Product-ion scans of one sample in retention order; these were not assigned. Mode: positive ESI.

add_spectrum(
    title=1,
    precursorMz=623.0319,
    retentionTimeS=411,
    mz=[289.9285, 331.9423, 351.9495, 393.9632, 413.9689, 415.9653, 455.9817, 457.9793, 475.9890, 477.9850, 540.0035, 541.0058, 558.0149, 623.0320],
    intensity=[54, 89, 72, 175, 109, 116, 162, 49, 181, 303, 855, 85, 262, 999]
)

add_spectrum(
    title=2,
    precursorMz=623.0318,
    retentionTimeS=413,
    mz=[289.9301, 331.9431, 351.9499, 393.9621, 413.9695, 415.9652, 455.9828, 457.9765, 475.9887, 477.9858, 540.0036, 541.0070, 558.0140, 623.0310],
    intensity=[64, 94, 71, 192, 111, 121, 148, 51, 196, 310, 773, 81, 271, 999]
)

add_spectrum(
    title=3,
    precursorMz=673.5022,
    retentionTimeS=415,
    mz=[95.0509, 109.0693, 184.0502, 235.1125, 319.2120, 320.2146, 375.2425, 376.2479, 377.2574, 467.3687, 535.3575, 670.4957, 671.4868, 673.5026],
    intensity=[14, 11, 12, 12, 175, 34, 65, 14, 29, 19, 11, 19, 195, 999]
)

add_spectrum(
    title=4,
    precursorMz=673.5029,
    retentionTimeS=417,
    mz=[109.0703, 155.0850, 225.0218, 313.2636, 319.2137, 320.2150, 375.2412, 376.2442, 377.2606, 670.4810, 671.4872, 673.5012],
    intensity=[32, 20, 18, 22, 200, 50, 131, 27, 40, 30, 610, 999]
)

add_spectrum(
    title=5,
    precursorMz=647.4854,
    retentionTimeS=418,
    mz=[313.2618, 333.1939, 335.2091, 336.2107, 353.2578, 389.2211, 391.2367, 519.3623, 520.3660, 533.3776, 534.3831, 644.4543, 645.4707, 647.4856],
    intensity=[60, 56, 124, 32, 46, 37, 57, 187, 64, 152, 36, 87, 745, 999]
)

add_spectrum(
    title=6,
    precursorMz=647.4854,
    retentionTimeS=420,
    mz=[207.0799, 313.2613, 333.1916, 335.2085, 336.2112, 389.2233, 391.2377, 519.3636, 520.3646, 533.3790, 534.3822, 644.4555, 645.4706, 647.4849],
    intensity=[31, 30, 108, 126, 44, 62, 63, 332, 118, 178, 52, 113, 882, 999]
)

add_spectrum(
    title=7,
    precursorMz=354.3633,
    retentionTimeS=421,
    mz=[88.0406, 102.0566, 284.2802, 285.2852, 354.3635],
    intensity=[16, 15, 487, 79, 999]
)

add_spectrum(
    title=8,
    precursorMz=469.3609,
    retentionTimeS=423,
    mz=[81.0338, 107.0513, 109.0697, 111.0862, 125.0670, 135.0878, 149.1085, 237.0952, 428.3766, 429.3076, 466.3648, 466.4437, 467.3546, 469.3610],
    intensity=[50, 36, 72, 34, 36, 38, 53, 44, 34, 48, 124, 66, 78, 999]
)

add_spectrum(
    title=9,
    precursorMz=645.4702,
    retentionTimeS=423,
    mz=[207.0799, 263.1093, 313.2627, 319.2127, 331.1774, 333.1907, 335.2081, 387.2071, 389.2222, 519.3613, 520.3683, 533.3770, 643.4567, 645.4709],
    intensity=[76, 57, 64, 63, 100, 66, 139, 83, 60, 316, 142, 71, 631, 999]
)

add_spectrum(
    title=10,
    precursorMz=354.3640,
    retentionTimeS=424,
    mz=[88.0409, 88.0760, 102.0584, 158.1284, 284.2805, 285.2846, 352.3438, 354.3633],
    intensity=[15, 16, 18, 17, 443, 76, 19, 999]
)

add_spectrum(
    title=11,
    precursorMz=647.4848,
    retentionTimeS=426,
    mz=[177.0309, 178.0341, 221.0954, 235.1128, 313.2593, 333.1954, 335.2097, 391.2377, 392.2427, 515.3350, 644.4579, 645.4714, 645.5385, 647.4850],
    intensity=[158, 34, 35, 41, 31, 33, 117, 41, 32, 81, 67, 327, 52, 999]
)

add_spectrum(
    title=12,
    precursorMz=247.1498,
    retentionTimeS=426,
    mz=[107.0291, 124.0573, 125.0596, 148.0605, 165.0903],
    intensity=[49, 999, 54, 223, 107]
)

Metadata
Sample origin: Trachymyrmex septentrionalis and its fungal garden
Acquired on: impact HD
Extract: dichloromethane:methanol 2:1
Latitude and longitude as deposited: 34.58 N, 78.45 W
Material: fungus garden
Data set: Trachymyrmex septentrionalis fungus gardens - NJ2017-NC2019
